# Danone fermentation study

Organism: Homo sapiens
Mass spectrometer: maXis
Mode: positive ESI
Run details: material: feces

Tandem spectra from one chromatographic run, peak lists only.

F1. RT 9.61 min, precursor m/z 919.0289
mass | 679.7226 | 621.6581 | 505.5316 | 302.3235 | 273.2929 | 244.2577 | 215.2272 | 175.1994 | 117.1361 | 99.1181
I | 42 | 47 | 39 | 48 | 63 | 44 | 46 | 73 | 100 | 45

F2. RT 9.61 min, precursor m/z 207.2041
mass | 207.2030 | 167.1673 | 166.1616 | 165.1767 | 150.1298 | 148.1438 | 125.1186 | 124.1362 | 84.0760 | 83.0903
I | 100 | 2 | 22 | 72 | 2 | 30 | 3 | 10 | 2 | 9

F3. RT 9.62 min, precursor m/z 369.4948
mass | 367.2838 | 215.2645 | 161.1985 | 149.1906 | 147.1749 | 135.1673 | 109.1414 | 95.1199 | 87.0963 | 81.1006
I | 100 | 59 | 65 | 65 | 68 | 81 | 75 | 78 | 50 | 40

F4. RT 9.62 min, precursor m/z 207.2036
mass | 207.2033 | 166.1632 | 165.1762 | 149.1476 | 148.1443 | 125.1211 | 125.0227 | 124.1346 | 84.0763 | 83.0903
I | 100 | 13 | 77 | 3 | 20 | 2 | 2 | 15 | 1 | 8

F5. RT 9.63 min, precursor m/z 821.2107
mass | 821.2101 | 819.2391 | 818.7402 | 818.2358 | 337.1717 | 175.1660 | 157.1528 | 117.1125 | 99.0994 | 87.0597
I | 100 | 22 | 33 | 48 | 21 | 20 | 21 | 31 | 35 | 16

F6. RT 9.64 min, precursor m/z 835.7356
mass | 835.7349 | 833.7588 | 737.6418 | 612.5322 | 554.4754 | 467.8963 | 438.3770 | 175.1660 | 117.1146 | 87.0613
I | 100 | 22 | 21 | 32 | 24 | 21 | 29 | 34 | 43 | 24

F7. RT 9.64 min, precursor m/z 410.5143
mass | 275.3185 | 265.1331 | 261.9444 | 164.9517 | 163.1434 | 157.1291 | 155.1324 | 121.1238 | 113.1379 | 105.0933
I | 92 | 67 | 59 | 59 | 84 | 100 | 98 | 59 | 57 | 88

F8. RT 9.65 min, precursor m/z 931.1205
mass | 931.1237 | 929.1631 | 928.6445 | 928.1453 | 908.1229 | 795.5488 | 737.5052 | 679.4640 | 563.3763 | 87.0422
I | 100 | 74 | 24 | 22 | 11 | 11 | 13 | 14 | 14 | 11

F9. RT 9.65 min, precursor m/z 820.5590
mass | 820.5540 | 818.5821 | 818.0754 | 817.0851 | 816.5566 | 233.1823 | 175.1362 | 157.1207 | 117.0899 | 115.0747
I | 100 | 16 | 28 | 7 | 7 | 8 | 20 | 12 | 12 | 11

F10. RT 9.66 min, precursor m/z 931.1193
mass | 931.1204 | 929.1598 | 928.6420 | 928.1447 | 908.1144 | 907.6143 | 679.4561 | 563.3790 | 389.2544 | 87.0428
I | 100 | 42 | 21 | 16 | 9 | 12 | 12 | 9 | 9 | 18

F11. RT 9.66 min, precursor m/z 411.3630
mass | 411.3624 | 205.0065 | 186.1833 | 175.1209 | 161.0928 | 158.1543 | 144.8733 | 133.0938 | 95.0861 | 81.0711
I | 100 | 6 | 8 | 7 | 7 | 8 | 6 | 6 | 8 | 10

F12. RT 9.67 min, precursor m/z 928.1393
mass | 928.1478 | 926.1609 | 908.1243 | 907.6154 | 795.5363 | 737.5011 | 679.4594 | 621.4197 | 447.2871 | 87.0424
I | 100 | 21 | 40 | 35 | 27 | 22 | 35 | 24 | 22 | 50

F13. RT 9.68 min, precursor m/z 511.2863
mass | 511.2839 | 509.5049 | 283.2841 | 282.2751 | 281.2987 | 255.2560 | 254.2509 | 160.9499 | 144.9362 | 142.9385
I | 13 | 17 | 3 | 18 | 4 | 5 | 26 | 4 | 6 | 100

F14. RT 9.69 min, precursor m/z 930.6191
mass | 930.6240 | 928.6426 | 928.1361 | 926.6681 | 909.1207 | 908.6313 | 908.1226 | 907.6194 | 117.0903 | 87.0442
I | 100 | 32 | 27 | 4 | 4 | 5 | 5 | 8 | 4 | 10

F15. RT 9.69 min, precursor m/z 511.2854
mass | 511.2852 | 509.5051 | 283.2830 | 282.2819 | 281.2930 | 271.2746 | 254.2505 | 253.2685 | 160.9484 | 142.9390
I | 18 | 39 | 5 | 33 | 5 | 12 | 32 | 6 | 6 | 100

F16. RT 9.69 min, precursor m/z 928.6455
mass | 928.6437 | 926.1723 | 925.6687 | 908.6184 | 908.1216 | 907.6212 | 621.4286 | 337.1066 | 117.0891 | 87.0442
I | 100 | 20 | 13 | 18 | 40 | 28 | 12 | 14 | 12 | 61

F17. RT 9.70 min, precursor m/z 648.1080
mass | 648.1085 | 338.1090 | 337.1057 | 256.9563 | 254.9578 | 231.9417 | 213.9318 | 156.9897 | 117.0887 | 115.9644
I | 72 | 10 | 100 | 8 | 6 | 6 | 12 | 7 | 11 | 7

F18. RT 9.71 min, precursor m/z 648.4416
mass | 648.4447 | 338.1081 | 337.1063 | 305.8752 | 254.9572 | 236.9504 | 231.9426 | 186.1227 | 117.0903 | 115.9662
I | 94 | 14 | 100 | 6 | 10 | 6 | 6 | 6 | 9 | 11

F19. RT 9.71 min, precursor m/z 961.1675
mass | 961.1681 | 959.6569 | 959.1971 | 958.6918 | 958.1910 | 957.6652 | 621.4190 | 447.2977 | 175.1337 | 117.0907
I | 100 | 20 | 7 | 11 | 13 | 5 | 5 | 4 | 3 | 4

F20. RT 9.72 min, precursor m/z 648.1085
mass | 648.1075 | 646.4377 | 338.1100 | 337.1047 | 254.9574 | 244.1663 | 236.9466 | 175.1337 | 117.0912 | 99.0799
I | 100 | 6 | 8 | 67 | 7 | 5 | 9 | 7 | 6 | 6

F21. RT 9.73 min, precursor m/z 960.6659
mass | 960.6670 | 958.6877 | 958.1892 | 957.6859 | 957.1643 | 737.5089 | 679.4570 | 331.2081 | 175.1339 | 117.0914
I | 100 | 12 | 14 | 4 | 3 | 2 | 4 | 2 | 4 | 2

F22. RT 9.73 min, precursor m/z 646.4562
mass | 621.4128 | 337.1050 | 256.9561 | 254.9608 | 244.1665 | 233.1780 | 231.9424 | 186.1241 | 175.1313 | 117.0905
I | 21 | 100 | 20 | 22 | 18 | 28 | 24 | 17 | 17 | 25

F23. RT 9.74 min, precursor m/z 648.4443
mass | 648.4448 | 646.4608 | 338.1093 | 337.1068 | 267.1792 | 254.9583 | 247.8279 | 186.1264 | 117.0901 | 99.0789
I | 100 | 7 | 6 | 49 | 4 | 4 | 4 | 4 | 4 | 4

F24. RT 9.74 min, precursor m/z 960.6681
mass | 960.6667 | 958.6965 | 958.1913 | 957.6829 | 737.5024 | 679.4619 | 621.4182 | 505.3469 | 117.0934 | 99.0797
I | 100 | 15 | 14 | 3 | 3 | 4 | 2 | 2 | 2 | 3

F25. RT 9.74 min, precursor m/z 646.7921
mass | 646.7885 | 563.3766 | 505.3328 | 447.2922 | 409.2710 | 337.1049 | 254.9581 | 247.8302 | 215.1436 | 117.0934
I | 16 | 15 | 18 | 17 | 16 | 100 | 27 | 21 | 16 | 21

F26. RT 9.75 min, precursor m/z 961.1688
mass | 961.1697 | 959.6624 | 959.1933 | 958.6873 | 958.1901 | 957.6812 | 795.5428 | 737.5005 | 175.1358 | 117.0911
I | 100 | 12 | 12 | 19 | 19 | 3 | 3 | 4 | 3 | 4

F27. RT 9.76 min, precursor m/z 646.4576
mass | 447.2982 | 337.1037 | 273.1870 | 267.1786 | 254.9573 | 247.8298 | 244.1667 | 233.1756 | 175.1331 | 117.0919
I | 36 | 100 | 32 | 38 | 39 | 42 | 33 | 34 | 42 | 60

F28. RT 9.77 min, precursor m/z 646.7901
mass | 389.2538 | 337.1052 | 325.2210 | 305.8728 | 273.1902 | 267.1787 | 247.8317 | 186.1256 | 175.1326 | 117.0908
I | 18 | 100 | 18 | 20 | 24 | 25 | 29 | 28 | 25 | 29

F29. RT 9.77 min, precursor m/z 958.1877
mass | 958.1869 | 955.7103 | 853.5724 | 737.5032 | 679.4610 | 621.4197 | 563.3815 | 505.3295 | 175.1332 | 117.0903
I | 100 | 22 | 26 | 28 | 34 | 16 | 19 | 29 | 21 | 41

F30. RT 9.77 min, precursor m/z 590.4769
mass | 590.4767 | 588.5493 | 588.3882 | 587.5490 | 529.2997 | 511.2840 | 348.2600 | 310.3113 | 142.9379 | 123.0529
I | 100 | 31 | 18 | 74 | 8 | 24 | 7 | 11 | 29 | 9

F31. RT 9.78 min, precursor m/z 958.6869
mass | 958.6904 | 956.2152 | 853.5869 | 795.5363 | 738.5117 | 737.5084 | 679.4611 | 621.4225 | 175.1324 | 117.0897
I | 100 | 14 | 10 | 14 | 8 | 13 | 11 | 10 | 14 | 11

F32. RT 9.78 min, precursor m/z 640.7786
mass | 638.0938 | 505.3307 | 447.2987 | 438.2892 | 389.2499 | 247.8326 | 186.1264 | 175.1327 | 117.0913 | 81.0308
I | 60 | 67 | 82 | 71 | 69 | 100 | 75 | 84 | 81 | 72

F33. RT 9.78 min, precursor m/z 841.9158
mass | 841.9180 | 840.2640 | 839.9243 | 737.4946 | 496.3331 | 383.2618 | 337.1041 | 175.1334 | 117.0910 | 87.0442
I | 100 | 34 | 24 | 6 | 6 | 5 | 5 | 5 | 6 | 6

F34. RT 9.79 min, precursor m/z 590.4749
mass | 590.4735 | 588.5507 | 588.3809 | 588.3338 | 587.5496 | 529.2902 | 511.2822 | 310.3095 | 142.9386 | 123.0532
I | 81 | 72 | 11 | 10 | 96 | 12 | 42 | 13 | 100 | 28

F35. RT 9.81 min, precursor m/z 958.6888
mass | 958.6874 | 957.1672 | 795.5381 | 737.5026 | 621.4182 | 563.3744 | 505.3342 | 447.2972 | 117.0910 | 87.0426
I | 100 | 15 | 11 | 16 | 15 | 11 | 12 | 9 | 15 | 14

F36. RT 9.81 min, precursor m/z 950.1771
mass | 737.5012 | 679.4587 | 563.3701 | 331.2278 | 273.1871 | 233.1734 | 175.1335 | 117.0914 | 99.0801 | 87.0427
I | 41 | 38 | 36 | 40 | 42 | 52 | 91 | 100 | 41 | 48

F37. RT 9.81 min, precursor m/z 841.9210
mass | 841.9166 | 840.2611 | 839.9305 | 795.5363 | 737.5000 | 679.4552 | 496.3318 | 438.2918 | 99.0795 | 87.0433
I | 100 | 23 | 17 | 6 | 5 | 4 | 5 | 6 | 5 | 5

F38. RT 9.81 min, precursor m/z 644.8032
mass | 621.4097 | 563.3758 | 505.3341 | 467.3101 | 447.2897 | 267.1802 | 248.1651 | 175.1322 | 99.0791 | 81.0316
I | 79 | 75 | 83 | 72 | 74 | 100 | 85 | 81 | 79 | 80

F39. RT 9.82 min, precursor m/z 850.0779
mass | 850.0733 | 848.0878 | 847.9133 | 847.6050 | 847.0931 | 846.8935 | 827.0763 | 826.5797 | 99.0788 | 81.0307
I | 100 | 11 | 11 | 33 | 23 | 11 | 14 | 9 | 10 | 11

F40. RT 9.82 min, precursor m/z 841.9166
mass | 841.9185 | 840.2701 | 839.9279 | 838.9382 | 838.6179 | 795.5430 | 679.4636 | 612.4106 | 496.3282 | 117.0901
I | 100 | 24 | 20 | 4 | 4 | 3 | 3 | 4 | 5 | 5

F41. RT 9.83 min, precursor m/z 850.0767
mass | 850.0762 | 848.0984 | 847.5980 | 847.2509 | 847.0955 | 846.0924 | 826.5789 | 233.1749 | 87.0433 | 81.0304
I | 100 | 19 | 30 | 7 | 28 | 8 | 8 | 6 | 6 | 9

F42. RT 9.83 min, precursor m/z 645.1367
mass | 621.4156 | 563.3781 | 505.3364 | 389.2462 | 305.8725 | 267.1778 | 244.1691 | 186.1252 | 117.0922 | 81.0307
I | 100 | 67 | 94 | 67 | 87 | 78 | 77 | 69 | 67 | 88

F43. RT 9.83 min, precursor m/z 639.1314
mass | 637.4315 | 636.9368 | 447.2940 | 389.2514 | 302.2076 | 247.8333 | 215.1480 | 186.1270 | 175.1322 | 117.0903
I | 50 | 58 | 72 | 57 | 51 | 94 | 48 | 47 | 45 | 100

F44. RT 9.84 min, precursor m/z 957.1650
mass | 957.1673 | 936.6395 | 911.6319 | 795.5476 | 737.5049 | 679.4610 | 563.3804 | 175.1320 | 117.0915 | 87.0429
I | 100 | 35 | 39 | 43 | 38 | 62 | 34 | 42 | 56 | 39

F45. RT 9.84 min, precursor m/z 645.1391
mass | 621.4203 | 563.3759 | 505.3382 | 447.2943 | 389.2545 | 325.2177 | 267.1793 | 244.1674 | 186.1264 | 117.0913
I | 90 | 71 | 57 | 94 | 100 | 55 | 63 | 67 | 74 | 74

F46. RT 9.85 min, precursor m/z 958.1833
mass | 958.1907 | 937.1432 | 936.6335 | 795.5490 | 737.5042 | 679.4625 | 621.4188 | 563.3747 | 505.3343 | 87.0431
I | 100 | 11 | 11 | 15 | 12 | 13 | 16 | 14 | 17 | 18

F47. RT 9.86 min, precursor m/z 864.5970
mass | 864.5970 | 862.6218 | 862.1182 | 861.6016 | 861.2607 | 861.2221 | 860.9175 | 860.5864 | 157.1215 | 115.0762
I | 100 | 18 | 23 | 22 | 11 | 8 | 19 | 23 | 10 | 11

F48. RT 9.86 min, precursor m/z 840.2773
mass | 840.2742 | 838.6168 | 612.4129 | 554.8771 | 554.3710 | 525.3544 | 467.3076 | 438.2885 | 117.0898 | 99.0821
I | 100 | 49 | 26 | 24 | 39 | 33 | 37 | 40 | 30 | 27

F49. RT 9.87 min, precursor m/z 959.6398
mass | 959.6398 | 957.6679 | 957.1652 | 937.1378 | 936.6254 | 679.4620 | 621.4203 | 563.3739 | 505.3376 | 87.0431
I | 100 | 29 | 30 | 7 | 6 | 7 | 6 | 5 | 4 | 12

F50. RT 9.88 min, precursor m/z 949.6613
mass | 853.5920 | 621.4232 | 447.2938 | 331.2297 | 233.1729 | 175.1345 | 117.0902 | 115.0745 | 99.0808 | 87.0431
I | 47 | 51 | 60 | 67 | 48 | 56 | 88 | 49 | 60 | 100

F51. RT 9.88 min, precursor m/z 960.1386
mass | 960.1404 | 958.1793 | 957.6634 | 957.1649 | 937.6423 | 937.1390 | 936.6385 | 853.5857 | 679.4615 | 87.0432
I | 100 | 43 | 29 | 24 | 4 | 7 | 7 | 5 | 6 | 9

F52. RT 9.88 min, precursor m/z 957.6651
mass | 957.6642 | 937.6401 | 937.1361 | 936.6375 | 795.5379 | 737.5045 | 679.4565 | 505.3381 | 447.2930 | 87.0432
I | 100 | 27 | 44 | 31 | 19 | 24 | 22 | 23 | 25 | 54

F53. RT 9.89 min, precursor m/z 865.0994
mass | 865.0988 | 863.5611 | 862.6238 | 862.1291 | 861.5925 | 861.2758 | 860.9272 | 860.6005 | 302.7231 | 157.1219
I | 100 | 24 | 29 | 19 | 17 | 12 | 8 | 13 | 8 | 8

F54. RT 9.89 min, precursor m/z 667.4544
mass | 667.4594 | 665.5271 | 665.4688 | 664.4570 | 389.2564 | 305.8796 | 186.1269 | 175.1311 | 117.0890 | 81.0302
I | 100 | 11 | 10 | 17 | 9 | 9 | 10 | 19 | 13 | 24

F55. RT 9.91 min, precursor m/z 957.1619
mass | 957.1594 | 937.6405 | 937.1373 | 936.6333 | 737.5046 | 679.4681 | 563.3699 | 175.1345 | 117.0896 | 87.0432
I | 100 | 26 | 32 | 31 | 20 | 23 | 21 | 23 | 22 | 58

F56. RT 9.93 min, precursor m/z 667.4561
mass | 667.4544 | 665.5523 | 409.2572 | 267.1764 | 215.1479 | 186.1211 | 117.0905 | 115.0757 | 101.0708 | 87.0437
I | 100 | 4 | 6 | 4 | 4 | 4 | 6 | 4 | 4 | 4

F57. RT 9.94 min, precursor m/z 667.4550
mass | 667.4549 | 665.4619 | 409.2761 | 351.2248 | 302.2133 | 247.8259 | 215.1490 | 175.1342 | 117.0906 | 81.0313
I | 100 | 7 | 6 | 4 | 4 | 5 | 8 | 6 | 7 | 4

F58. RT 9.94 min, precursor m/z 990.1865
mass | 990.1876 | 988.6763 | 988.2360 | 988.1899 | 987.7083 | 987.2036 | 986.6956 | 447.2932 | 389.2564 | 175.1334
I | 100 | 32 | 6 | 4 | 15 | 15 | 4 | 5 | 6 | 5

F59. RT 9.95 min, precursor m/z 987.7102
mass | 987.7023 | 902.6119 | 853.5889 | 795.5455 | 738.4821 | 679.4581 | 621.4125 | 563.3828 | 244.1722 | 175.1298
I | 100 | 27 | 41 | 30 | 35 | 52 | 34 | 35 | 32 | 39

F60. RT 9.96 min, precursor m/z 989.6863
mass | 989.6900 | 987.7151 | 987.2067 | 986.6798 | 969.6668 | 853.5905 | 679.4554 | 621.4284 | 545.3686 | 87.0440
I | 100 | 19 | 13 | 4 | 3 | 4 | 3 | 4 | 3 | 5

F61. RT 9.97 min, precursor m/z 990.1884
mass | 990.1873 | 988.6808 | 988.2116 | 987.7039 | 987.2074 | 986.6924 | 986.1848 | 737.5194 | 389.2502 | 117.0903
I | 100 | 20 | 13 | 18 | 14 | 5 | 3 | 3 | 3 | 3

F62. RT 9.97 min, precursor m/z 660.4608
mass | 658.1047 | 657.7787 | 657.4384 | 554.3806 | 505.3341 | 438.2926 | 273.1989 | 175.1337 | 117.0913 | 115.0731
I | 100 | 86 | 60 | 40 | 42 | 43 | 40 | 35 | 75 | 36

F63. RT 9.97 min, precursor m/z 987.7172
mass | 987.7057 | 986.1926 | 969.6606 | 853.5884 | 795.5388 | 621.4166 | 505.3343 | 175.1324 | 117.0885 | 99.0803
I | 100 | 52 | 31 | 31 | 28 | 28 | 44 | 29 | 30 | 29

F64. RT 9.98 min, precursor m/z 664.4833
mass | 621.4190 | 563.3711 | 505.3344 | 447.2914 | 438.2868 | 380.2503 | 306.2042 | 267.1719 | 233.1759 | 117.0918
I | 46 | 53 | 81 | 100 | 69 | 46 | 44 | 41 | 52 | 67

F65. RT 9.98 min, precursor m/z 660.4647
mass | 657.7711 | 657.4411 | 273.1833 | 267.1793 | 247.8291 | 215.1453 | 175.1356 | 117.0908 | 99.0790 | 81.0316
I | 70 | 64 | 44 | 44 | 45 | 38 | 60 | 100 | 38 | 47

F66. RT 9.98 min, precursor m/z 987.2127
mass | 987.2082 | 853.5731 | 795.5455 | 737.4951 | 679.4624 | 563.3781 | 505.3332 | 447.2952 | 233.1723 | 117.0906
I | 100 | 23 | 31 | 23 | 18 | 17 | 26 | 22 | 25 | 28

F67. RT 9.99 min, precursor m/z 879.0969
mass | 879.0927 | 877.1100 | 876.6180 | 876.1199 | 874.6100 | 856.5913 | 855.6016 | 496.3234 | 383.2591 | 337.1090
I | 100 | 21 | 41 | 33 | 13 | 10 | 12 | 11 | 10 | 11

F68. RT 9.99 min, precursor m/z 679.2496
mass | 677.4907 | 677.4091 | 676.9385 | 663.4578 | 367.1436 | 366.1409 | 365.1364 | 338.1081 | 337.1052 | 142.9388
I | 3 | 18 | 2 | 3 | 3 | 18 | 100 | 4 | 46 | 4

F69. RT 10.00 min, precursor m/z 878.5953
mass | 878.5981 | 876.6137 | 876.1321 | 874.5935 | 856.5914 | 855.5742 | 815.6039 | 737.4890 | 337.1032 | 87.0416
I | 100 | 18 | 25 | 10 | 6 | 5 | 5 | 5 | 10 | 5

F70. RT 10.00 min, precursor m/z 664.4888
mass | 621.4105 | 447.2941 | 438.2910 | 409.2681 | 389.2535 | 267.1791 | 247.8305 | 244.1692 | 186.1232 | 117.0922
I | 45 | 75 | 46 | 92 | 67 | 67 | 77 | 41 | 42 | 100

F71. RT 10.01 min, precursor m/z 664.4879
mass | 621.4205 | 325.2233 | 267.1782 | 247.8309 | 233.1754 | 215.1436 | 186.1249 | 175.1334 | 117.0908 | 81.0317
I | 44 | 45 | 66 | 45 | 52 | 56 | 45 | 44 | 100 | 47

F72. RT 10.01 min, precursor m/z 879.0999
mass | 879.0973 | 877.1294 | 876.6211 | 876.1177 | 874.6242 | 856.5945 | 855.6039 | 667.4618 | 363.9178 | 337.1026
I | 100 | 9 | 16 | 19 | 5 | 9 | 8 | 6 | 5 | 5

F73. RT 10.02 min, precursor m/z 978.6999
mass | 975.1658 | 974.6568 | 737.5056 | 331.2188 | 273.1855 | 244.1669 | 233.1762 | 175.1328 | 117.0904 | 87.0436
I | 100 | 53 | 40 | 31 | 41 | 34 | 33 | 55 | 96 | 37

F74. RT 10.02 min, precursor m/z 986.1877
mass | 986.1924 | 966.1619 | 911.6252 | 795.5473 | 737.5025 | 679.4618 | 621.4252 | 563.3718 | 505.3328 | 87.0447
I | 100 | 66 | 66 | 66 | 68 | 62 | 57 | 57 | 54 | 87

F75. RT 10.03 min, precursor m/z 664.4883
mass | 621.4181 | 447.2932 | 325.2238 | 305.8720 | 267.1754 | 233.1770 | 186.1248 | 175.1344 | 117.0910 | 99.0792
I | 55 | 68 | 52 | 56 | 50 | 60 | 100 | 77 | 87 | 52

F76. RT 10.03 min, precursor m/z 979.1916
mass | 974.6596 | 853.5937 | 273.1887 | 244.1684 | 233.1792 | 175.1329 | 157.1204 | 117.0915 | 99.0786 | 87.0435
I | 38 | 39 | 50 | 65 | 64 | 65 | 42 | 63 | 51 | 100

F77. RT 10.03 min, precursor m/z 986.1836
mass | 986.1830 | 965.6707 | 853.5900 | 795.5410 | 737.5002 | 679.4608 | 621.4213 | 175.1342 | 117.0907 | 87.0444
I | 100 | 32 | 43 | 47 | 38 | 54 | 47 | 33 | 35 | 93

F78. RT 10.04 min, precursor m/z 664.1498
mass | 505.3362 | 447.2955 | 389.2512 | 325.2214 | 305.8724 | 273.1878 | 267.1788 | 247.8317 | 117.0900 | 81.0306
I | 64 | 71 | 64 | 64 | 68 | 64 | 86 | 73 | 100 | 63

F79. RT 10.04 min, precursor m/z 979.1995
mass | 679.4599 | 621.4174 | 302.2087 | 273.1917 | 233.1746 | 215.1462 | 175.1341 | 157.1205 | 117.0904 | 87.0426
I | 67 | 44 | 51 | 63 | 57 | 55 | 60 | 44 | 69 | 100

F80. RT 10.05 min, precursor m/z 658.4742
mass | 525.8547 | 467.3131 | 447.2892 | 438.7884 | 389.2466 | 380.2439 | 247.8284 | 186.1236 | 117.0900 | 99.0807
I | 63 | 65 | 66 | 65 | 76 | 100 | 72 | 59 | 83 | 74

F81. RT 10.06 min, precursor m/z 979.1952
mass | 795.5442 | 621.4298 | 302.2021 | 233.1744 | 229.1451 | 186.1248 | 175.1336 | 157.1245 | 117.0914 | 87.0432
I | 49 | 57 | 45 | 60 | 49 | 42 | 63 | 51 | 60 | 100

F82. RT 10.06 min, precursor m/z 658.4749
mass | 525.3546 | 467.3104 | 447.2923 | 438.2887 | 389.2531 | 313.2031 | 267.1834 | 247.8291 | 157.1222 | 117.0924
I | 49 | 100 | 74 | 55 | 63 | 46 | 53 | 55 | 54 | 98

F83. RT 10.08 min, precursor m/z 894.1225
mass | 894.1257 | 892.1301 | 891.6381 | 891.1451 | 842.5886 | 842.2525 | 841.9079 | 841.5839 | 680.4730 | 117.0915
I | 100 | 11 | 19 | 26 | 18 | 26 | 23 | 25 | 10 | 18

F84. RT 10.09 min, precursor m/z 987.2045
mass | 987.2018 | 985.2310 | 984.7374 | 966.1563 | 965.6653 | 795.5414 | 679.4569 | 563.3803 | 505.3350 | 87.0431
I | 100 | 14 | 12 | 13 | 11 | 17 | 13 | 13 | 13 | 18

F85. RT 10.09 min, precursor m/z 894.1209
mass | 894.1206 | 891.6337 | 891.1242 | 842.5868 | 842.2524 | 841.9141 | 841.5839 | 175.1305 | 157.1228 | 99.0838
I | 100 | 24 | 24 | 16 | 19 | 16 | 24 | 12 | 15 | 14

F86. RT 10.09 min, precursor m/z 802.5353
mass | 802.5360 | 800.8892 | 800.5521 | 799.6041 | 799.5457 | 799.2191 | 258.1630 | 101.0726 | 87.0424 | 81.0307
I | 100 | 47 | 32 | 17 | 13 | 11 | 17 | 9 | 18 | 12

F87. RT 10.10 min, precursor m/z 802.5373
mass | 802.5359 | 800.8863 | 800.5605 | 800.0231 | 799.5704 | 799.5247 | 799.4818 | 799.2305 | 117.0893 | 87.0416
I | 100 | 33 | 23 | 12 | 13 | 8 | 8 | 13 | 11 | 21

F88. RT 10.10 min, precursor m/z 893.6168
mass | 893.6092 | 891.6339 | 891.1428 | 842.2582 | 841.9164 | 841.5760 | 723.5381 | 525.3357 | 337.1057 | 274.8670
I | 100 | 49 | 22 | 12 | 33 | 19 | 13 | 12 | 13 | 10

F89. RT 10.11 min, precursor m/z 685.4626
mass | 683.5269 | 683.4429 | 682.9775 | 682.1138 | 667.8010 | 667.4526 | 286.8591 | 277.1848 | 233.1762 | 215.1561
I | 64 | 100 | 79 | 92 | 80 | 59 | 53 | 51 | 51 | 71

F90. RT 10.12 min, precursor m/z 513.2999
mass | 513.2943 | 511.5274 | 511.4074 | 511.3102 | 510.3992 | 510.2656 | 419.3395 | 271.0916 | 142.9394 | 81.0271
I | 25 | 8 | 12 | 12 | 9 | 8 | 9 | 7 | 100 | 8

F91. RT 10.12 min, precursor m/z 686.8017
mass | 686.8024 | 685.1440 | 684.8209 | 684.4664 | 667.7872 | 667.4454 | 619.4071 | 186.1274 | 117.0913 | 87.0439
I | 100 | 18 | 21 | 12 | 23 | 20 | 12 | 13 | 14 | 17

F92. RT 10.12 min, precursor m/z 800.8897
mass | 800.8903 | 799.2339 | 798.5395 | 797.5427 | 763.5143 | 655.9411 | 296.3362 | 200.1346 | 157.1246 | 87.0451
I | 100 | 35 | 36 | 35 | 38 | 35 | 44 | 35 | 50 | 79

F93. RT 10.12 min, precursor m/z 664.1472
mass | 525.3499 | 505.3337 | 447.2914 | 438.2888 | 409.2646 | 389.2505 | 267.1814 | 233.1776 | 215.1468 | 117.0911
I | 64 | 91 | 96 | 76 | 66 | 100 | 70 | 69 | 67 | 98

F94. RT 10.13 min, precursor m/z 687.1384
mass | 687.1393 | 685.4366 | 683.4553 | 667.8076 | 667.7819 | 667.4659 | 267.1791 | 233.1758 | 215.1508 | 117.0912
I | 62 | 100 | 7 | 11 | 8 | 16 | 7 | 8 | 6 | 9

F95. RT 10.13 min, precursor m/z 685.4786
mass | 683.5031 | 683.4597 | 683.4198 | 612.4133 | 444.9522 | 367.1433 | 331.2197 | 322.2048 | 186.1251 | 117.0925
I | 60 | 49 | 82 | 61 | 53 | 47 | 50 | 48 | 100 | 78

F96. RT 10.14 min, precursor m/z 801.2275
mass | 801.2337 | 799.5344 | 799.4863 | 799.2306 | 798.9075 | 797.6393 | 341.1936 | 313.2040 | 175.1344 | 87.0446
I | 100 | 37 | 24 | 28 | 24 | 27 | 28 | 33 | 31 | 82

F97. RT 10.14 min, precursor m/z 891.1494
mass | 891.1481 | 889.6445 | 888.6067 | 888.5186 | 866.6338 | 842.2430 | 841.9365 | 783.8919 | 337.1184 | 87.0464
I | 100 | 35 | 39 | 30 | 25 | 28 | 48 | 25 | 31 | 63

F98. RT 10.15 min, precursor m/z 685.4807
mass | 683.5795 | 683.4405 | 667.7886 | 667.4614 | 387.2384 | 373.2238 | 366.1371 | 305.8674 | 117.0928 | 87.0464
I | 78 | 66 | 87 | 100 | 54 | 55 | 79 | 54 | 94 | 82

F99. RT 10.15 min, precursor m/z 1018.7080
mass | 1018.7067 | 1016.7292 | 1016.2152 | 1015.7208 | 1015.2764 | 1015.1960 | 990.1789 | 989.6934 | 851.5271 | 273.1986
I | 100 | 9 | 9 | 15 | 7 | 9 | 22 | 26 | 6 | 6

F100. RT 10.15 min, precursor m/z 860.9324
mass | 859.2512 | 858.9243 | 858.6260 | 858.5877 | 857.5771 | 842.6986 | 841.5866 | 802.8677 | 554.3777 | 87.0429
I | 95 | 100 | 69 | 99 | 60 | 84 | 65 | 60 | 49 | 53
